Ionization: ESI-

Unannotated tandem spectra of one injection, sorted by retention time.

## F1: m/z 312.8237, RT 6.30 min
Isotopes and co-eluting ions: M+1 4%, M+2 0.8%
126.905=100
253.217=5
271.052=9

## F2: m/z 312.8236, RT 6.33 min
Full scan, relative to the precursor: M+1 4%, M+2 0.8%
126.905=100
253.217=4
271.052=12

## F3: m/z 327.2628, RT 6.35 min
117.071=9
121.102=12
133.101=12
135.117=19
177.163=10
229.196=32
230.200=10
255.211=10
283.243=100
284.246=28

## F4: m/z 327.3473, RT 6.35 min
121.102=13
135.117=15
147.117=12
161.134=16
163.076=11
175.149=15
229.196=35
255.213=10
283.243=100
284.247=24

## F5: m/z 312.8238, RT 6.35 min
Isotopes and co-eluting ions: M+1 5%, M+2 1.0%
126.905=100
199.031=4
227.062=5
271.052=14

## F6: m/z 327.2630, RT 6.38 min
135.118=21
147.117=17
161.133=13
163.076=14
175.149=19
177.165=12
229.197=48
230.199=13
283.243=100
284.248=34

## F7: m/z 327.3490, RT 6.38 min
121.102=12
135.118=21
147.118=16
149.133=11
161.133=11
175.149=15
177.165=11
229.196=40
283.243=100
284.247=31

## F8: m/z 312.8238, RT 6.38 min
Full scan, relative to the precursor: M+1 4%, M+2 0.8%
126.905=100
271.052=11

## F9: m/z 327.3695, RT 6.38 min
115.055=10
121.102=11
135.118=12
147.118=10
161.133=10
175.149=11
229.196=35
230.201=10
283.243=100
284.247=22

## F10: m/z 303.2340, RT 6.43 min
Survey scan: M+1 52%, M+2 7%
83.050=3
177.091=5
191.106=3
205.196=9
231.212=8
259.243=25
260.248=6
285.222=7
301.217=3
303.233=100

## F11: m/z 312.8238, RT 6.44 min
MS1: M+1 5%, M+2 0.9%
126.905=100
199.031=4
227.062=4
271.052=14

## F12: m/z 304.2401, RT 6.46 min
83.050=9
177.091=10
191.107=9
205.196=30
231.212=16
259.243=74
260.246=28
285.222=18
301.218=10
304.237=100

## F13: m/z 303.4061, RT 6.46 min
83.050=13
163.076=10
177.092=14
191.108=11
205.196=41
231.212=21
259.244=100
260.246=24
285.223=23
301.217=15

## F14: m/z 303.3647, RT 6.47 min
83.050=13
177.092=19
177.164=10
191.108=11
205.196=48
231.212=20
259.243=100
260.247=24
285.222=33
301.218=16

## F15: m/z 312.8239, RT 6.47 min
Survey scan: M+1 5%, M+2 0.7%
126.905=100
199.030=3
227.062=4
271.052=21

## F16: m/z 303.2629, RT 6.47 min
83.050=12
177.092=15
177.165=10
191.108=11
205.196=41
231.212=21
259.243=100
260.247=27
285.223=24
301.217=15

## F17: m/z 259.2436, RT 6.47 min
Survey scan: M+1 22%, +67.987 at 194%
99.922=6
111.008=10
153.054=5
155.013=5
155.948=5
158.898=5
172.038=5
201.040=6
203.017=7
259.243=100

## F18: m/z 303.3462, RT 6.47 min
83.050=12
163.076=10
177.092=18
191.107=10
205.196=40
231.212=21
259.243=100
260.247=27
285.222=22
301.217=16

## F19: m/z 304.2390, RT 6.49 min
177.092=15
205.196=32
206.200=10
231.211=15
259.243=64
260.246=25
285.222=19
286.226=9
301.218=10
304.237=100

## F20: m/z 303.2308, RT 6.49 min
83.050=4
177.092=5
177.165=4
205.196=14
231.213=7
259.243=34
260.247=8
285.222=8
301.217=4
303.233=100

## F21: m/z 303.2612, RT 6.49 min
83.050=12
177.091=14
177.165=9
191.107=11
205.196=44
231.212=23
259.243=100
260.247=22
285.222=28
301.217=14

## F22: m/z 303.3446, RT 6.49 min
83.049=12
177.092=18
177.165=10
191.108=14
205.196=46
231.212=28
259.243=100
260.247=31
285.222=24
301.218=15

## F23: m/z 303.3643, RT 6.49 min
81.034=10
83.049=12
163.076=10
177.092=15
205.196=42
231.212=22
259.243=100
260.247=26
285.223=26
301.217=16

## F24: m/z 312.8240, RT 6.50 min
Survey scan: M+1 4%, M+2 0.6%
126.905=100
199.031=4
227.062=5
271.052=16

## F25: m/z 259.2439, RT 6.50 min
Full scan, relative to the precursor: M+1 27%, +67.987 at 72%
98.071=10
99.925=33
112.043=8
126.905=15
142.050=8
163.042=11
170.058=10
182.021=9
203.089=9
259.243=100

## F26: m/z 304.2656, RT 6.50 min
177.092=17
177.165=12
205.196=41
206.199=12
231.212=20
259.243=100
260.246=33
285.222=23
286.226=9
301.217=12

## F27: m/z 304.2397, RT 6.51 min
81.034=9
163.076=10
191.107=10
205.196=31
231.212=15
259.243=79
260.247=26
285.222=20
301.219=11
304.236=100

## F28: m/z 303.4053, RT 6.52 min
83.050=14
163.076=12
177.092=15
191.107=15
205.196=51
231.212=23
259.243=100
260.246=29
285.222=22
301.217=13

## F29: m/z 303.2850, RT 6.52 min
83.050=13
177.092=20
177.164=10
205.196=47
206.199=10
231.212=26
259.243=100
260.246=27
285.222=23
301.219=18

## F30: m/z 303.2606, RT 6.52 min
83.050=11
177.092=19
177.164=13
191.107=12
205.196=40
231.212=25
259.243=100
260.247=29
285.223=28
301.218=18

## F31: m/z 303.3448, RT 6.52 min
81.034=11
83.050=9
163.077=9
177.092=14
205.196=43
231.212=21
259.243=100
260.246=24
285.223=23
301.217=14

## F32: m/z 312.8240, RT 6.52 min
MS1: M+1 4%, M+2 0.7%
126.905=100
199.031=4
227.061=4
271.052=14

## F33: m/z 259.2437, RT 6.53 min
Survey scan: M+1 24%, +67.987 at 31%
110.062=18
111.011=13
123.044=12
126.904=17
136.039=19
139.050=14
190.018=14
199.005=14
230.152=15
259.243=100

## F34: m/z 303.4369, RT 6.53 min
83.050=14
163.076=12
177.092=15
177.165=12
205.197=42
231.212=24
259.244=100
260.247=24
285.223=28
301.217=15

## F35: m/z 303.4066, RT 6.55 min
83.049=13
163.077=13
177.092=19
191.107=13
205.196=44
231.211=17
259.243=100
260.246=25
285.223=22
301.219=16

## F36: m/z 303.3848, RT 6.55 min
81.034=13
83.050=14
163.076=12
191.106=15
205.196=42
231.212=16
259.243=100
260.246=23
285.223=22
301.217=16

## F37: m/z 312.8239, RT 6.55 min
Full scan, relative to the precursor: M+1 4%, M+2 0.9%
126.905=100
199.030=3
227.061=4
271.052=11

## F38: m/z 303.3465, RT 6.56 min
83.049=18
177.092=16
191.107=12
205.196=40
231.212=26
259.243=100
260.247=28
285.223=24
286.225=14
301.218=16

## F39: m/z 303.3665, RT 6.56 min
83.050=20
177.092=21
191.109=8
205.196=53
206.199=8
231.211=28
259.244=100
260.248=22
285.223=27
301.218=22

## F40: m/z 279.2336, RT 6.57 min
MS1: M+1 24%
97.004=1
116.929=2
135.030=1
164.981=1
178.912=2
223.029=5
261.221=2
262.222=1
263.228=1
279.233=100

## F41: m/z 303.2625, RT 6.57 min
81.034=13
163.076=15
177.092=12
191.107=12
205.196=46
231.212=22
259.243=100
260.247=30
285.221=19
301.219=18

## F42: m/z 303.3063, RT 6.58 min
83.049=16
135.082=19
163.149=13
177.090=16
205.196=54
231.212=15
259.244=100
260.246=26
285.224=41
286.224=16

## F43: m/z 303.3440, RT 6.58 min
81.035=12
177.094=25
205.122=18
205.196=47
231.212=24
259.243=100
260.248=29
285.222=27
286.228=14
301.215=17

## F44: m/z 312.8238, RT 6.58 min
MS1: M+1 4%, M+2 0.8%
126.905=100
227.061=4
271.052=11

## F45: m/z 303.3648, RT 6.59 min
163.077=14
177.092=17
191.107=20
205.124=20
205.196=34
231.210=14
259.244=100
260.246=24
285.222=19
301.217=19

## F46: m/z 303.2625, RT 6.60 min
143.046=25
159.081=41
177.091=22
205.194=56
206.200=24
217.194=24
231.214=27
247.277=22
259.243=100
260.247=43

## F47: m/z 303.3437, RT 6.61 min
128.036=10
146.046=8
150.060=8
155.107=15
177.091=10
205.196=35
231.213=24
259.243=100
285.223=13
301.217=14

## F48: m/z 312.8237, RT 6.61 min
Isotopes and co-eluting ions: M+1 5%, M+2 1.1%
126.905=100
271.051=10

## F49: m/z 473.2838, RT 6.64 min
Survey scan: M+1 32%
205.160=1
473.284=100

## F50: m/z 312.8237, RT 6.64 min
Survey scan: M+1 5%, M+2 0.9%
126.905=100
227.062=5
271.052=13

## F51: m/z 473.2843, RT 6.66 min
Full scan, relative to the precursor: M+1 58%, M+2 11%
205.160=1
457.252=1
473.284=100

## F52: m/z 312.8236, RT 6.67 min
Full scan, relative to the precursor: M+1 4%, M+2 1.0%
126.905=100
271.052=8

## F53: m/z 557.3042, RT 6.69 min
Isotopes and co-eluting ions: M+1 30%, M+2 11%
255.233=9
256.237=9
257.239=8
258.245=1
409.236=1
473.286=2
474.286=1
482.316=9
483.321=2
557.302=100

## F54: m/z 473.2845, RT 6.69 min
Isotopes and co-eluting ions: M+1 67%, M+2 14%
205.160=1
457.251=1
473.284=100

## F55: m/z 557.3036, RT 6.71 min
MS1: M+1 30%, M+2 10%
96.959=2
255.233=8
256.238=8
257.240=7
281.248=2
473.285=2
480.312=2
482.317=9
483.320=2
557.302=100

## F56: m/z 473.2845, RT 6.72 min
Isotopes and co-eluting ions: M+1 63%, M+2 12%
205.159=1
473.284=100

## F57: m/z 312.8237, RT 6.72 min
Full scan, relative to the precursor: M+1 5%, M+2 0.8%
126.905=100
271.052=9

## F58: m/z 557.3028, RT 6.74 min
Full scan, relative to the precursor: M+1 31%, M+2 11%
255.233=8
256.236=10
257.239=7
281.248=6
473.281=2
478.295=2
481.313=1
482.317=7
483.318=2
557.302=100

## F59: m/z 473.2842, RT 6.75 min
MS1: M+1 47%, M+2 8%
205.160=1
473.284=100

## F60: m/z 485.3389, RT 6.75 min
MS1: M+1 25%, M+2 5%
283.110=5
287.286=6
288.293=100
289.296=21
290.299=3
485.340=4
